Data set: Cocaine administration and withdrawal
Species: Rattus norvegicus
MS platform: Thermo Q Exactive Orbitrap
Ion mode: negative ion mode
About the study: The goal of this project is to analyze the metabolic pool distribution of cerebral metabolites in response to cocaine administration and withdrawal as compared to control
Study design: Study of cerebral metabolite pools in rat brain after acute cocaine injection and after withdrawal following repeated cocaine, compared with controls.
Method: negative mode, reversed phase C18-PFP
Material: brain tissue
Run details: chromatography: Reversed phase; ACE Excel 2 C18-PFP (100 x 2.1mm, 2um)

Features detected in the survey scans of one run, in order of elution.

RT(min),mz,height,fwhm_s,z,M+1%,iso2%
2.17,327.2,7.7e3,2,-,-,-
2.17,525.1,7.1e3,5,-,-,-
2.17,865.2,6.8e3,4,-,-,-
2.17,884.3,6.7e3,3,-,-,-
2.17,674.1,6.4e3,2,-,-,-
2.17,385.1,6.3e3,3,-,-,-
2.17,964.0,6.2e3,2,-,-,-
2.18,839.1,3.3e4,3,-,-,-
2.18,859.2,2.1e4,2,1,62,-
2.18,301.1,1.8e4,3,-,-,-
2.18,552.3,1.8e4,2,1,26,24
2.18,339.4,1.6e4,3,-,-,-
2.18,384.1,1.4e4,3,-,-,-
2.18,655.1,1.3e4,4,1,52,-
2.18,769.3,1.2e4,3,1,55,-
2.18,560.3,1.0e4,2,-,-,-
2.18,586.3,9.8e3,3,-,-,-
2.18,534.2,9.4e3,4,-,-,-
2.18,827.2,9.0e3,3,1,77,-
2.18,611.2,8.9e3,2,-,-,-
2.18,615.3,8.9e3,4,-,-,-
2.18,467.1,8.6e3,3,1,39,-
2.18,673.3,7.9e3,3,-,-,-
2.18,386.1,7.9e3,3,-,-,-
2.18,306.2,7.7e3,4,-,-,-
2.18,302.2,7.7e3,3,-,-,-
2.18,885.2,7.5e3,5,1,51,-
2.18,336.1,7.1e3,4,-,-,-
2.18,868.4,6.7e3,4,-,-,-
2.18,371.2,6.4e3,6,-,-,-
2.18,842.5,5.8e3,5,-,-,-
2.18,973.4,5.6e3,1,1,92,-
2.18,875.3,5.4e3,3,-,-,-
2.18,457.3,5.4e3,7,-,-,-
2.18,105.0,5.3e3,3,-,-,-
2.18,551.3,2.5e4,2,-,-,-
2.18,445.2,2.5e4,2,1,32,13
2.18,350.2,2.3e4,2,-,-,-
2.18,178.1,1.6e4,3,-,-,-
2.18,444.3,1.5e4,2,-,-,-
